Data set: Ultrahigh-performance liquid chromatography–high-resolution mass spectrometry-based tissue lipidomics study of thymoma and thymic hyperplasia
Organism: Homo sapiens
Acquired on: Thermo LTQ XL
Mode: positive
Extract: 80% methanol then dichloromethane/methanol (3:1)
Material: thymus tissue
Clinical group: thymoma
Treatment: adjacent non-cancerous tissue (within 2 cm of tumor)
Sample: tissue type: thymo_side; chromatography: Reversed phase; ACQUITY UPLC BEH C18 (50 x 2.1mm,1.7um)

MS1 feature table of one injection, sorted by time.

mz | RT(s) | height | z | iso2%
488.393 | 148 | 7.0e3 | - | -
151.061 | 149 | 4.8e3 | - | -
352.357 | 150 | 3.1e4 | 1 | -
410.472 | 151 | 2.3e4 | 1 | -
111.055 | 151 | 3.8e3 | - | -
160.181 | 152 | 5.1e3 | - | -
231.117 | 153 | 4.1e3 | - | -
259.966 | 154 | 6.7e3 | - | -
596.508 | 154 | 3.3e3 | - | -
338.324 | 154 | 3.1e3 | - | -
366.322 | 155 | 4.3e3 | - | -
649.660 | 158 | 2.9e4 | 1 | 8
142.026 | 158 | 2.4e4 | - | -
312.326 | 158 | 1.3e4 | - | -
340.321 | 158 | 9.3e3 | - | -
231.971 | 158 | 6.6e3 | - | -
384.333 | 158 | 5.7e3 | - | -
514.367 | 158 | 5.1e3 | - | -
384.401 | 158 | 4.9e3 | - | -
384.365 | 158 | 4.7e3 | - | -
697.657 | 158 | 3.9e3 | 1 | -
422.294 | 159 | 8.9e3 | - | -
647.643 | 159 | 3.8e3 | 1 | -
360.323 | 160 | 7.7e3 | - | -
200.014 | 160 | 5.0e3 | - | -
500.423 | 160 | 3.4e3 | - | -
383.400 | 161 | 2.9e4 | - | -
454.424 | 161 | 3.4e3 | - | -
100.075 | 162 | 4.9e3 | - | -
338.333 | 162 | 4.6e3 | - | -
338.328 | 162 | 4.6e3 | - | -
407.351 | 162 | 4.2e3 | - | -
198.145 | 163 | 8.0e3 | - | -
568.426 | 163 | 5.3e3 | - | -
187.047 | 163 | 4.7e3 | - | -
429.563 | 163 | 3.9e3 | - | -
111.091 | 164 | 2.7e4 | - | -
115.123 | 164 | 2.0e4 | - | -
231.117 | 165 | 3.7e3 | - | -
174.055 | 165 | 3.6e3 | - | -
198.147 | 169 | 7.4e3 | - | -
480.403 | 169 | 7.0e3 | 1 | -
100.112 | 169 | 6.9e3 | - | -
178.037 | 169 | 4.9e3 | - | -
218.061 | 169 | 4.3e3 | - | -
145.017 | 170 | 3.6e3 | - | -
642.435 | 171 | 1.5e4 | 1 | -
670.466 | 174 | 1.7e4 | 1 | 11
110.060 | 175 | 9.0e3 | - | -
447.382 | 175 | 3.8e3 | - | -
384.367 | 175 | 3.2e3 | - | -
209.097 | 175 | 3.2e3 | - | -
424.333 | 176 | 7.8e3 | 1 | -
429.418 | 177 | 5.4e3 | - | -
354.373 | 179 | 4.8e4 | 1 | -
698.498 | 179 | 8.2e3 | 1 | -
125.071 | 180 | 5.5e3 | - | -
212.149 | 181 | 4.4e3 | - | -
468.477 | 181 | 3.4e3 | - | -
161.071 | 182 | 5.0e3 | - | -
516.424 | 183 | 1.5e4 | 1 | -
488.393 | 183 | 1.2e4 | 1 | -
198.147 | 183 | 6.6e3 | - | -
294.982 | 183 | 3.4e3 | - | -
109.076 | 184 | 1.1e4 | - | -
124.039 | 184 | 3.5e3 | - | -
104.107 | 188 | 2.9e4 | - | -
338.328 | 189 | 5.1e3 | - | -
125.107 | 190 | 3.1e4 | - | -
151.061 | 190 | 4.3e3 | - | -
429.418 | 192 | 6.2e3 | - | -
146.117 | 192 | 3.6e3 | - | -
600.555 | 192 | 3.3e3 | - | -
508.434 | 194 | 7.8e3 | - | -
125.986 | 195 | 4.7e4 | - | -
384.335 | 195 | 8.8e3 | - | -
570.442 | 197 | 6.5e3 | - | -
384.325 | 197 | 4.3e3 | - | -
200.019 | 197 | 3.6e3 | - | -
267.983 | 198 | 1.3e4 | - | -
614.160 | 198 | 6.2e3 | - | -
536.502 | 198 | 4.7e3 | - | -
413.267 | 198 | 3.7e3 | - | -
200.014 | 200 | 4.6e3 | - | -
268.076 | 200 | 3.6e3 | - | -
114.066 | 201 | 1.8e4 | - | -
424.487 | 201 | 6.9e3 | - | -
612.163 | 202 | 2.3e4 | 1 | -
123.091 | 202 | 6.6e3 | - | -
151.096 | 204 | 4.3e3 | - | -
131.118 | 204 | 3.6e3 | - | -
125.986 | 205 | 4.5e4 | - | -
180.102 | 206 | 5.6e3 | - | -
102.131 | 206 | 3.1e3 | - | -
556.529 | 208 | 1.8e4 | 1 | -
200.018 | 208 | 4.3e3 | - | -
256.176 | 211 | 3.5e3 | - | -
134.987 | 213 | 8.1e3 | - | -
133.105 | 213 | 4.6e3 | - | -
136.061 | 213 | 3.4e3 | - | -
126.055 | 215 | 7.0e3 | - | -
384.336 | 218 | 8.4e3 | - | -
198.147 | 218 | 6.9e3 | - | -
125.986 | 219 | 4.0e4 | - | -
385.338 | 219 | 3.6e3 | - | -
116.143 | 220 | 3.9e4 | - | -
368.388 | 221 | 1.1e4 | - | -
200.010 | 223 | 4.9e3 | - | -
384.364 | 223 | 4.3e3 | - | -
160.181 | 223 | 3.6e3 | - | -
429.425 | 223 | 3.2e3 | - | -
429.396 | 225 | 8.3e3 | 1 | -
161.071 | 225 | 4.1e3 | - | -
442.353 | 227 | 6.2e3 | - | -
200.014 | 227 | 5.2e3 | - | -
429.415 | 228 | 9.5e3 | 1 | -
338.327 | 228 | 4.8e3 | - | -
448.391 | 232 | 3.8e4 | 1 | -
492.440 | 232 | 7.5e3 | 1 | -
556.529 | 233 | 4.3e4 | 1 | -
385.360 | 233 | 3.3e3 | - | -
429.391 | 234 | 7.9e3 | - | -
338.324 | 235 | 3.7e3 | - | -
429.543 | 238 | 3.5e3 | - | -
279.094 | 238 | 3.3e3 | - | -
146.081 | 243 | 3.4e3 | - | -
338.329 | 245 | 4.6e3 | - | -
103.131 | 246 | 4.2e4 | - | -
198.142 | 246 | 7.8e3 | - | -
821.841 | 246 | 7.1e3 | 1 | -
333.334 | 246 | 3.5e3 | - | -
431.384 | 246 | 3.2e3 | - | -
212.149 | 247 | 3.7e3 | - | -
414.349 | 247 | 3.3e3 | - | -
273.494 | 248 | 3.5e3 | - | -
312.363 | 249 | 3.6e3 | - | -
368.352 | 250 | 1.2e4 | 1 | -
429.393 | 250 | 8.6e3 | 1 | -
178.159 | 250 | 3.2e3 | - | -
384.362 | 251 | 1.0e4 | - | -
512.486 | 251 | 7.6e3 | - | -
512.525 | 251 | 6.3e3 | 1 | -
200.015 | 251 | 6.2e3 | - | -
512.477 | 251 | 4.2e3 | - | -
485.466 | 252 | 8.2e3 | - | -
385.341 | 252 | 4.6e3 | - | -
452.384 | 253 | 1.2e4 | - | -
338.333 | 253 | 6.9e3 | 1 | -
429.383 | 254 | 5.5e3 | - | -
538.519 | 256 | 4.3e4 | 1 | -
187.126 | 259 | 1.4e4 | 1 | -
231.116 | 259 | 5.0e3 | - | -
359.371 | 261 | 5.6e3 | - | -
338.319 | 261 | 3.7e3 | - | -
157.133 | 262 | 5.2e3 | - | -
453.387 | 262 | 3.4e3 | - | -
339.334 | 263 | 3.2e3 | - | -
670.466 | 264 | 1.3e4 | 1 | -
698.498 | 264 | 1.2e4 | 1 | -
194.060 | 264 | 4.8e3 | - | -
385.360 | 264 | 3.3e3 | - | -
384.331 | 265 | 8.0e3 | - | -
198.143 | 265 | 7.9e3 | - | -
384.367 | 266 | 5.1e3 | - | -
200.011 | 266 | 5.0e3 | - | -
384.322 | 266 | 5.0e3 | 1 | -
151.061 | 266 | 4.4e3 | - | -
722.680 | 266 | 4.2e3 | - | -
114.066 | 267 | 1.6e4 | - | -
429.417 | 267 | 1.0e4 | - | -
458.438 | 267 | 6.4e3 | - | -
723.683 | 267 | 3.4e3 | - | -
384.335 | 268 | 1.4e4 | - | -
152.071 | 268 | 6.8e3 | - | -
209.154 | 268 | 4.5e3 | - | -
385.363 | 268 | 3.6e3 | - | -
516.425 | 270 | 2.3e4 | 1 | -
544.456 | 270 | 1.7e4 | 1 | -
157.134 | 270 | 5.8e3 | - | -
429.423 | 270 | 5.2e3 | - | -
726.529 | 270 | 4.1e3 | - | -
727.533 | 270 | 3.3e3 | - | -
146.117 | 270 | 3.2e3 | - | -
452.518 | 271 | 2.8e4 | - | -
464.517 | 271 | 5.2e3 | 1 | -
402.349 | 272 | 6.2e3 | - | -
141.113 | 272 | 4.8e3 | - | -
429.366 | 272 | 3.5e3 | - | -
338.330 | 273 | 8.2e3 | - | -
388.393 | 273 | 5.6e3 | - | -
686.180 | 274 | 4.2e3 | 1 | -
200.015 | 275 | 5.2e3 | - | -
429.430 | 275 | 4.0e3 | - | -
428.365 | 276 | 2.3e4 | 1 | -
436.342 | 277 | 4.3e4 | - | -
427.356 | 278 | 6.3e3 | - | -
384.373 | 279 | 5.3e3 | - | -
128.070 | 279 | 3.8e3 | - | -
429.504 | 279 | 3.4e3 | - | -
675.542 | 281 | 1.9e4 | 1 | -
